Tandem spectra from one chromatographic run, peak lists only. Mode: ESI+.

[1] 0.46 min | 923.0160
mz        Abund
229.9145  16.8
565.9708  19.0
677.9826  39.2
789.9952  42.0
923.0148  100.0

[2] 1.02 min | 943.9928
mz        Abund
372.9262  3.0
450.9465  5.2
451.3842  2.4
454.8323  1.7
480.4840  10.4
533.9023  3.7
573.4700  5.2
593.8522  2.2
651.9991  5.0
714.7906  2.3
716.8845  2.6
717.9783  2.6
745.3225  4.0
751.1349  3.9
754.8137  1.6
789.9926  3.1
812.0038  3.1
853.8426  4.9
871.0021  5.3
902.0197  2.6
943.9917  100.0

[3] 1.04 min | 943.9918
mz        Abund
319.0262  4.8
335.0103  5.6
338.2469  5.7
412.4882  5.7
416.9595  5.1
554.9818  5.1
573.8412  5.1
615.4414  6.7
631.1624  6.9
632.5422  7.8
636.8806  3.6
674.9254  6.6
697.0961  5.8
712.1613  6.9
719.3766  6.0
719.9526  10.5
743.8496  4.9
789.9810  5.0
791.7648  7.5
793.0717  6.0
798.6934  4.4
809.6703  3.2
882.0110  6.9
902.0117  7.8
921.9971  3.6
924.7618  3.1
943.9961  100.0

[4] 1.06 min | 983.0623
mz        Abund
178.0823  10.5
337.2916  6.7
383.1073  7.1
404.4579  7.7
482.7801  6.8
545.1395  3.9
586.8935  5.6
629.3206  10.7
660.0640  5.7
696.2654  10.2
722.9083  8.6
726.9420  7.7
730.1046  4.4
730.7933  7.2
736.0929  8.2
736.5693  3.3
736.9338  3.3
744.7734  6.5
752.6755  5.0
755.3310  7.0
763.6810  6.8
793.7681  8.7
798.8253  5.3
808.3507  6.6
811.9926  6.3
858.7831  4.9
868.4495  6.9
889.0038  11.5
922.0055  100.0
922.1127  6.1
922.6057  3.1
923.0090  30.6
923.0923  4.2
932.5491  4.5
943.9923  12.9
979.9705  4.5

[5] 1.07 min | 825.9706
mz        Abund
323.1886  10.6
400.0376  8.1
451.8982  9.4
452.0830  5.2
518.7708  10.3
523.0121  10.9
531.9313  5.9
581.9246  9.2
582.9335  5.4
585.0281  7.3
594.0247  6.6
599.9479  7.3
616.7604  4.8
637.7181  7.2
654.1233  5.3
693.9904  6.0
735.9949  4.3
807.9929  4.0
819.0714  4.0
822.0291  8.4
822.9847  7.9
825.9615  100.0

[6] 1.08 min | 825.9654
mz        Abund
225.0690  11.0
332.9875  10.5
351.0603  12.3
440.0091  9.3
504.1819  14.9
525.9246  7.5
528.9581  7.7
547.8907  8.4
552.8313  17.3
555.0302  7.3
581.9172  10.9
588.4455  16.4
595.8937  6.9
598.1030  9.4
617.0652  13.2
661.1636  9.1
667.9405  10.7
668.9860  6.6
685.9757  11.9
689.8408  18.9
694.9526  11.2
699.1380  9.8
727.6466  8.7
735.2473  10.1
751.9607  9.3
783.8485  4.8
802.8168  13.2
822.0184  17.8
822.0914  8.2
823.0161  8.4
825.9594  100.0

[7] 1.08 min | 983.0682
mz        Abund
260.0920  14.7
280.1087  16.5
293.1361  9.7
299.0570  9.8
415.0369  11.8
525.1810  10.0
534.9457  9.3
553.9404  7.8
574.0084  9.5
639.0795  10.5
641.9509  14.3
655.7084  8.3
657.8669  8.2
658.9741  10.2
671.2971  12.0
672.8157  12.2
695.8035  8.3
720.8256  10.2
747.9442  13.0
759.3068  8.7
776.4026  8.0
776.8549  12.0
789.8190  7.7
790.0068  10.2
800.9361  8.5
824.0810  9.2
830.0159  10.8
851.4495  12.2
851.8510  7.8
922.0115  100.0
923.0180  15.5
923.0758  12.8
924.0083  7.7
944.0011  25.5
944.9996  11.8
945.9703  11.2

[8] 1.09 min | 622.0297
mz        Abund
238.0660  6.2
267.9492  4.5
288.0569  3.8
291.9380  4.8
292.0584  5.8
324.1236  6.4
339.2143  7.7
351.9826  6.9
366.1240  8.2
382.9923  10.5
394.9892  7.6
403.9450  6.8
411.9767  8.8
417.1499  3.9
433.0483  7.8
434.0139  10.2
446.0366  3.3
456.0952  6.7
458.9879  4.6
461.0032  5.3
470.9301  6.1
477.9884  13.2
539.9933  14.3
544.1772  9.0
553.0444  4.7
558.0160  9.4
586.8110  4.9
622.0284  100.0

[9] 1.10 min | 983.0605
mz        Abund
282.0260  8.7
289.1809  9.9
348.2254  11.3
393.0031  11.5
413.9699  11.7
415.0457  6.5
416.0352  6.9
525.7880  8.0
527.1198  10.3
589.1310  7.5
611.9022  7.9
616.9064  5.2
651.7852  4.2
658.9767  7.5
665.0204  11.3
666.8586  4.7
679.0534  4.2
685.5713  5.0
686.9874  11.0
689.0768  19.3
695.3293  7.5
718.3558  10.9
767.0599  10.6
802.7621  4.9
827.6309  7.1
882.9101  6.9
905.8787  11.0
922.0112  100.0
923.0049  33.6
928.3420  4.3
944.0026  20.6
946.8730  5.2
980.0145  11.9

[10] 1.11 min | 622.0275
mz        Abund
255.8729  7.4
261.1346  7.5
273.9973  6.6
285.0277  7.5
287.1304  8.2
288.9220  4.9
289.9433  9.4
307.1170  6.7
311.0209  6.4
322.8427  6.1
326.9467  4.9
380.9327  5.0
384.8981  8.6
385.0684  6.1
386.9801  7.8
393.9744  8.9
395.2297  9.0
396.7319  3.5
413.2705  7.2
413.9640  4.9
414.8157  9.3
416.0705  5.1
434.0916  11.2
434.8536  4.3
445.0123  11.2
449.0161  4.2
480.8485  7.0
481.0096  6.1
497.1337  6.0
507.1039  5.3
531.9617  5.5
539.9941  11.6
558.0142  7.0
579.0554  7.3
598.7822  6.2
622.0344  100.0

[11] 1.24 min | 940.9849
mz        Abund
222.0402  44.4
341.1288  50.8
356.0878  78.6
413.2614  43.7
451.4763  58.0
480.4906  100.0
507.0015  52.4
527.2277  49.2
553.0137  44.4
566.8074  48.4
567.1402  34.1
585.8889  34.1
637.9945  25.4
665.4811  51.6
697.8569  38.9
708.8445  30.2
718.4926  57.1
740.6719  26.2
742.8668  34.9
748.8765  30.2
760.9455  56.3
762.9547  38.1
771.1022  23.0
778.9180  46.8
789.8944  36.5
791.9727  40.5
808.9308  54.0
828.7455  38.9
902.0073  21.4
923.0990  46.0

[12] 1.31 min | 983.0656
mz        Abund
203.0553  8.1
209.0744  8.1
415.0493  5.1
429.2830  3.9
512.9650  5.4
526.8785  3.3
532.0159  4.5
589.1329  4.7
639.9344  3.9
651.9355  3.2
653.9000  4.1
658.8792  4.8
672.9645  5.2
682.9965  5.7
701.0174  4.6
708.6367  6.8
715.1115  3.8
715.2845  3.9
716.8223  4.2
719.9601  4.4
729.2791  6.4
753.0427  4.3
807.7373  5.7
829.8607  4.9
835.1187  4.3
837.3289  5.1
856.1790  10.5
865.9576  3.5
892.9175  6.4
921.8864  9.3
922.0051  100.0
922.0881  4.7
923.0078  7.6
923.0660  9.7
943.9893  15.0
944.9838  11.0

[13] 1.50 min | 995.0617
mz        Abund
225.0712  12.1
431.4646  21.2
445.4534  18.3
482.4757  18.7
510.9362  9.3
523.0510  9.7
593.6817  8.4
596.8254  10.4
612.9300  10.6
624.8586  6.9
633.0278  9.5
704.7390  8.8
717.2397  15.2
717.9873  7.5
736.0016  7.9
759.7849  6.8
760.1085  13.5
767.8154  7.1
781.1732  5.9
799.8544  8.8
803.8801  11.2
810.9515  10.1
811.7787  10.8
812.0261  12.4
826.7885  17.0
830.1515  8.8
895.0109  6.0
897.7260  7.3
917.9766  9.1
922.0043  100.0
922.1085  10.1
923.0232  6.4
924.0315  15.7
941.9924  4.8

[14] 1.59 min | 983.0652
mz        Abund
185.0401  14.1
237.1263  11.2
359.0339  9.6
430.2562  18.2
455.4356  17.1
578.8737  15.3
619.1550  6.3
629.6439  8.6
672.5368  11.0
721.0827  7.6
730.3721  13.2
735.0297  12.8
742.7371  9.7
767.9017  11.7
778.8586  10.6
786.2918  4.9
792.4514  9.6
813.0121  9.4
903.1060  7.6
922.0009  100.0
922.8882  13.2
923.0224  30.6
926.1290  9.9
942.4881  11.5
944.0084  21.3
944.9818  10.1

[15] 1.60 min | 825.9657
mz        Abund
175.0441  14.9
180.1268  16.3
201.0045  8.1
239.0275  6.7
297.0124  14.2
326.0532  8.5
408.9801  13.0
433.8297  9.1
445.0481  10.8
447.9566  8.2
469.9425  12.5
485.9862  5.0
500.8150  5.6
507.0431  5.2
534.7465  7.2
545.7609  3.9
548.0804  9.3
572.9039  7.2
583.9293  4.8
588.5416  5.9
589.2881  7.0
597.1819  5.5
616.9379  6.4
701.0483  5.0
722.0543  7.2
769.2405  6.7
783.0491  8.1
809.2531  4.7
822.0175  23.8
823.0129  6.7
825.9677  100.0

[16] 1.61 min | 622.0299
mz        Abund
224.9902  15.0
245.9344  4.9
291.1537  7.8
309.9556  11.6
331.9421  9.7
335.1590  14.5
335.2098  10.9
340.9884  6.8
354.9856  5.6
391.4758  12.1
395.8821  13.3
405.0296  5.6
406.9678  17.6
412.9700  7.2
413.9690  14.2
415.9844  20.1
424.0135  8.2
439.0274  17.7
446.0300  15.5
475.0980  12.3
477.9812  13.1
485.0438  8.2
487.9817  10.7
521.6250  5.5
521.9697  6.8
524.1844  9.0
539.9971  22.4
540.0376  7.5
541.0108  8.0
559.0206  9.0
578.8118  13.5
622.0336  100.0

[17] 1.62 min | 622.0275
mz        Abund
206.9837  13.6
226.0385  6.3
265.0473  12.2
269.0327  19.0
272.9698  10.7
274.9312  8.2
277.0273  8.5
376.9670  4.2
378.0489  9.4
381.8242  6.6
415.1043  6.3
415.9758  11.9
434.0521  5.7
444.8932  9.1
459.9776  7.6
471.8626  7.7
472.8101  5.9
474.9099  6.0
475.9989  8.2
480.9352  9.3
481.8697  7.3
490.0029  9.0
519.9980  5.7
539.9959  17.6
540.0682  8.8
540.2119  12.7
540.9707  6.0
546.6548  6.0
558.0031  5.7
558.0513  6.8
589.1270  7.1
622.0304  100.0

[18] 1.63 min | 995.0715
mz        Abund
269.0952  18.0
301.0306  7.7
392.0985  12.5
450.6997  8.9
451.1347  9.3
539.7751  13.8
559.7502  7.3
569.8959  12.8
630.7427  8.7
694.9281  10.9
706.8705  11.9
711.0370  13.2
723.0246  19.4
754.8710  15.6
788.0040  6.7
790.0116  12.1
797.1801  13.0
801.8384  14.4
808.8917  12.3
818.4046  13.4
833.7668  8.1
853.0298  16.8
857.0229  10.9
899.1248  7.9
902.0160  10.5
917.6997  14.2
922.0169  100.0
922.2070  22.7
923.0361  19.4
924.0110  13.0
929.7155  8.5

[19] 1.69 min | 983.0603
mz        Abund
295.2216  10.2
330.9666  15.5
355.0784  6.0
407.9233  12.6
561.0128  11.0
564.1191  12.2
598.0588  12.3
598.5897  8.1
604.3928  10.8
634.8621  6.6
677.9524  9.6
694.9067  14.6
735.2823  8.4
738.7469  9.3
739.8625  6.3
751.9281  12.0
759.8456  5.3
769.8293  6.2
772.1769  6.6
783.7074  13.0
803.9879  7.2
807.8207  5.3
808.8937  6.3
828.8098  6.8
832.9090  6.5
844.8279  8.0
848.7297  8.9
868.8210  6.6
912.6133  11.0
915.7365  7.8
922.0061  100.0
922.1412  8.3
923.0165  36.0
943.9935  15.2
945.1011  8.0
983.0476  7.1

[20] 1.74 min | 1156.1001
mz        Abund
235.0922  7.8
607.9404  3.9
612.9927  9.9
615.5274  3.9
787.4713  7.8
798.7362  4.5
808.8040  7.8
824.7893  6.7
846.8698  5.6
851.7675  6.0
852.2281  10.2
867.4767  10.2
874.7822  9.6
875.9531  6.7
881.9924  3.9
917.4253  11.0
922.0229  10.1
925.7453  7.5
930.8363  9.9
943.9963  100.0
944.9856  24.1
946.0017  4.4
952.6014  8.6
954.7288  5.8
955.8177  4.8
1005.8786 8.5
1005.9940 8.6
1010.8881 8.8
1011.4583 15.4
1030.0518 4.7
1035.9419 8.2
1077.9672 8.0

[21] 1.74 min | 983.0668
mz        Abund
323.1530  16.2
397.8127  19.0
405.1735  6.6
431.0954  9.8
434.9724  12.3
559.0936  10.7
638.0986  9.3
727.6139  8.9
743.4386  16.9
748.7339  6.6
758.4393  7.1
773.7032  6.4
784.8658  26.9
785.1613  4.8
786.7126  12.5
800.0292  14.4
806.0795  7.1
814.8163  9.3
848.8893  9.3
858.7018  6.6
864.0284  4.8
902.0089  8.9
903.1848  8.0
922.0070  100.0
922.3203  8.2
922.9903  10.9
923.5663  4.8
923.8054  5.5
944.0021  7.5
950.2645  11.6

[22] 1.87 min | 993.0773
mz        Abund
470.7275  6.8
522.5041  16.5
536.8586  9.7
564.7937  6.9
567.1140  5.5
592.7819  12.4
615.9106  17.9
632.9493  7.9
638.5649  7.7
640.9479  10.6
675.4084  12.6
739.8856  11.5
741.0768  8.8
778.5993  10.1
782.5024  8.0
797.8676  11.9
805.0780  5.1
823.0894  9.0
882.8563  6.8
889.0447  10.6
922.0053  100.0
923.0195  44.2
938.7593  7.7
948.9357  5.3
963.2136  10.2

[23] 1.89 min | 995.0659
mz        Abund
316.2330  10.4
321.1360  15.2
433.4828  13.1
474.8284  8.3
500.0130  15.2
539.5143  7.4
562.0633  8.0
589.1171  8.1
595.0738  18.3
632.7742  8.8
654.8057  12.0
673.6949  9.2
682.7356  13.1
688.4256  12.6
717.0539  9.4
746.7863  9.4
747.9495  14.1
774.9274  5.8
784.6003  8.9
789.0478  10.6
791.9187  10.8
805.9164  5.8
816.1030  12.7
863.9413  7.7
881.9828  8.8
884.7498  4.0
909.2302  7.1
922.0046  100.0
923.0126  26.0
924.0428  11.2
926.7367  9.7

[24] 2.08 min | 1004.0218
mz        Abund
241.1373  9.8
448.1122  14.2
449.0775  24.2
523.9557  8.4
583.2339  11.8
617.1577  7.0
641.8344  7.6
646.8110  9.4
648.8672  11.8
677.1652  9.6
688.8577  6.5
691.0326  9.8
713.3188  17.2
715.8998  12.1
718.0405  7.6
729.7903  8.9
743.0770  10.1
745.0488  9.9
745.4508  10.8
767.1217  12.7
786.8582  11.1
789.8520  5.1
816.9070  6.0
818.7942  15.2
819.2867  8.6
820.6458  13.2
902.0073  5.8
910.9065  13.4
922.0110  12.1
943.9948  100.0
944.1487  13.4
945.0099  16.7
945.1486  5.5
945.4742  10.8
945.9965  10.4
989.9696  9.1

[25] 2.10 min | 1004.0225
mz        Abund
223.8833  6.2
307.1560  7.8
425.0161  8.8
440.9739  16.0
546.7274  6.7
567.0400  5.1
570.6191  2.9
581.2097  10.6
604.6754  10.2
638.4922  6.6
662.6785  6.0
686.9379  10.4
707.8526  12.9
710.0485  6.4
720.6779  4.4
723.6728  3.8
737.8441  10.2
741.9913  5.0
745.0768  7.5
757.1143  6.6
764.9785  3.7
767.3058  7.8
784.4072  7.4
800.8391  9.1
812.7743  8.6
819.6208  6.9
842.9862  6.5
845.9825  7.8
863.0948  4.5
868.0004  4.6
929.0614  5.5
932.9807  3.6
943.9953  100.0
945.0016  11.9
945.0562  9.3

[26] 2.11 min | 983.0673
mz        Abund
299.0681  7.8
496.5699  11.1
528.8259  8.4
578.8464  8.6
642.8801  9.1
650.7983  3.7
654.1412  8.6
656.8546  7.3
705.0321  6.3
712.9135  5.3
728.9175  6.3
758.1863  5.6
760.1208  10.2
779.7592  7.6
811.8499  7.9
815.0998  6.5
823.1490  4.2
829.2069  7.5
834.0590  6.6
838.9946  8.4
861.9129  7.2
922.0126  100.0
923.0298  23.2
944.0076  16.9
944.0555  11.2

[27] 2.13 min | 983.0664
mz        Abund
299.0409  3.7
325.1011  7.8
337.1002  4.9
401.9818  9.2
425.3643  10.9
449.4962  10.6
453.8596  10.8
501.5719  11.7
504.9989  7.8
540.7459  3.8
572.9530  4.5
662.0171  7.3
667.6216  7.3
687.0128  6.2
690.8692  5.5
692.9553  6.6
703.8799  5.7
737.4971  6.0
738.2776  3.8
743.9111  4.6
749.1917  4.0
755.0720  6.0
762.9850  6.9
767.8147  2.9
775.9177  2.9
776.9047  5.6
792.7947  10.2
817.1293  4.6
842.1245  4.2
893.0031  5.6
908.1371  3.9
922.0059  100.0
922.9843  5.3
929.2531  3.3
943.9813  11.0

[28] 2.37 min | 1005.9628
mz        Abund
264.1264  19.3
301.0732  23.8
338.1242  23.4
377.4342  15.1
420.9520  15.1
446.2525  6.0
465.8529  20.2
534.8352  8.5
582.1500  10.2
588.4931  10.2
606.9227  9.2
616.0215  11.7
620.9092  12.5
621.0375  8.7
634.1103  11.5
637.1425  8.3
680.8763  8.5
682.7609  13.4
706.8538  11.5
719.5818  10.8
744.0031  7.4
763.1845  9.8
768.0390  10.0
785.9140  7.7
787.3828  15.8
789.7202  7.6
826.1525  6.4
846.7413  11.7
874.9278  10.9
922.0286  9.1
933.1396  9.1
936.9679  11.5
943.9900  99.8
944.9954  24.7
945.0443  13.6
1005.9592 100.0

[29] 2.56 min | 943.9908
mz        Abund
222.9772  5.3
279.1080  7.5
302.0747  7.7
319.0888  6.4
330.0016  6.6
337.1059  6.6
343.9620  5.7
397.0598  4.2
470.0989  7.8
498.7303  6.7
507.4937  11.1
528.2299  8.7
540.1581  4.3
583.1434  5.8
597.9580  7.6
599.1730  5.6
612.9661  8.8
621.9225  4.6
655.0984  4.4
661.5004  5.8
684.0723  8.2
684.9370  7.7
686.0770  7.0
697.1695  4.3
707.1450  5.2
715.3680  9.7
724.1460  5.6
724.9805  7.2
733.7553  5.1
742.1307  4.2
766.0746  5.6
793.0728  7.0
848.9802  4.5
859.1721  8.2
934.8409  4.9
943.9934  100.0

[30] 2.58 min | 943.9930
mz        Abund
279.1053  9.8
293.1774  10.0
301.0725  14.8
323.0528  22.4
380.9366  14.0
387.1179  11.9
393.2203  9.1
396.4822  11.3
401.0474  8.8
442.4845  12.4
460.9586  6.6
468.1054  9.6
540.1774  10.0
556.1312  13.6
591.2363  9.8
600.2156  5.9
620.0659  11.2
646.0881  5.8
648.1195  8.7
650.1211  5.7
660.9186  13.1
663.1454  6.6
664.1945  6.3
671.8949  6.2
677.0892  8.7
691.9859  6.9
709.0881  7.7
737.4120  9.4
792.9314  6.3
826.8732  9.2
833.2782  5.7
871.1449  9.9
901.9995  8.7
902.1381  7.8
925.1030  5.5
944.0058  100.0

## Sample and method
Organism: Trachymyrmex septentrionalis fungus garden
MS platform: maXis
Extract: dichloromethane/methanol
Method: C18 reversed phase, ESI, maXis Q-TOF
Material: fungus garden
Study: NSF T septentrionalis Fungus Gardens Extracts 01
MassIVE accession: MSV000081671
